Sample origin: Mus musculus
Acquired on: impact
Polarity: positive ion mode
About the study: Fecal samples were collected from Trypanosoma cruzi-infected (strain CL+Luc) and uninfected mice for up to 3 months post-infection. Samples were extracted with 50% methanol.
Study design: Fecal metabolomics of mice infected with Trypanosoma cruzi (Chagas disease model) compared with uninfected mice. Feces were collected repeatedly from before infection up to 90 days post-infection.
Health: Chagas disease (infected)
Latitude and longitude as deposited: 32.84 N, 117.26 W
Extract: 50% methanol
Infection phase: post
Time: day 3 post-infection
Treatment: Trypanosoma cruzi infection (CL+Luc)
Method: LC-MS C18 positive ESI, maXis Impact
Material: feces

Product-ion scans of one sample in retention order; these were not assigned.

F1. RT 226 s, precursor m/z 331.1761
20-100%: 331.1763,259.1555
0-20%: 260.1591,201.1149

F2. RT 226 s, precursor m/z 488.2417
20-100%: 488.2416,166.0549
0-20%: 296.1732,295.1695,243.0910,170.1214,167.0572,166.0908,148.0437,145.0649,138.0594,126.0605,124.0436,122.0643,120.0860,110.0778,108.0502,86.1024

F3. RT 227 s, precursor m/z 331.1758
20-100%: 331.1761,259.1553
0-20%: 287.2048,269.1938,260.1583,259.2108,251.1852,243.0901,241.1978,185.1380,171.1200,137.1006

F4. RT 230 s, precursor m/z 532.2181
20-100%: 532.2173
0-20%: 530.1974,529.2772,529.2057,402.2702,351.0930,273.1466,271.1669,263.1419,253.1567,245.1525,243.1732,225.1628,206.1213,183.1545,180.1071,162.0638,156.0806,149.0667,132.1076,132.0697,130.0916,120.0856,116.0758,112.0802,110.0774,86.1015,86.0657

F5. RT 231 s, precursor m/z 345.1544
20-100%: 345.1538,273.1350
0-20%: 328.1626,327.1017,309.0905,299.1108,287.1484,283.0978,281.0956,274.1374,273.0917,271.2093,267.0713,255.0723,235.0873,215.1325,207.0927,202.1056,173.1317,147.1173,145.1047,137.0661,133.1055,132.0851,120.0822,110.0755,107.0893,84.0859

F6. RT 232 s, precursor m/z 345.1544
20-100%: 345.1555,273.1356
0-20%: 327.0998,309.0918,299.1061,287.1474,281.0918,279.1340,274.1398,263.0378,238.0454,235.0922,227.0821,215.1331,196.0596,180.1074,166.0912,160.0799,159.1205,151.1172,145.1046,133.1044,119.0900,116.0770,110.0766,107.0897,107.0545,70.0718

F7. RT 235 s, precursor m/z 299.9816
20-100%: 281.0077,243.9985,235.0025,225.9881,207.9782,193.9767,189.9675,177.0157
0-20%: 292.9768,283.9744,282.0104,262.0052,245.9935,245.0022,237.0007,236.0067,227.9856,226.9917,208.9820,203.0303,196.0092,194.9813,178.0190

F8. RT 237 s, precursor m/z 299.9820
20-100%: 281.0084,243.9987,235.0030,225.9882,207.9780,193.9773,189.9679,177.0165
0-20%: 292.9761,283.9777,282.0134,265.9662,262.0112,245.9960,245.0016,236.9994,236.0075,227.9865,226.9920,209.9723,208.9827,203.0309,196.0101,194.9808,178.0177

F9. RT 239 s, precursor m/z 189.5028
20-100%: 177.0158,176.0075,174.0024,173.0026,164.0194,163.9973,125.0116
0-20%: 154.9930,97.0168,72.9482

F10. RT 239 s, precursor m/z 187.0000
20-100%: 177.0168,176.0076,174.9887,173.0021,164.0211,163.9971

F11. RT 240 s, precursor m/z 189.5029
20-100%: 187.0009,177.0162,176.0078,173.0025,164.0202,163.9984,154.9912,125.0092
0-20%: 145.9908,144.0090,97.0145,59.0030,56.9712

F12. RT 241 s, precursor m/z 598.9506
20-100%: 528.9837,482.9933,443.9846,310.9883,281.0088,235.0010,136.0430
0-20%: 597.3618,555.2839,529.9879,511.2596,510.9720,484.9919,483.9991,464.9826,461.9949,447.9955,445.9766,444.9873,425.9746,416.0039,328.9984,325.0007,302.9896,283.0058,282.0114,243.9989,225.9872
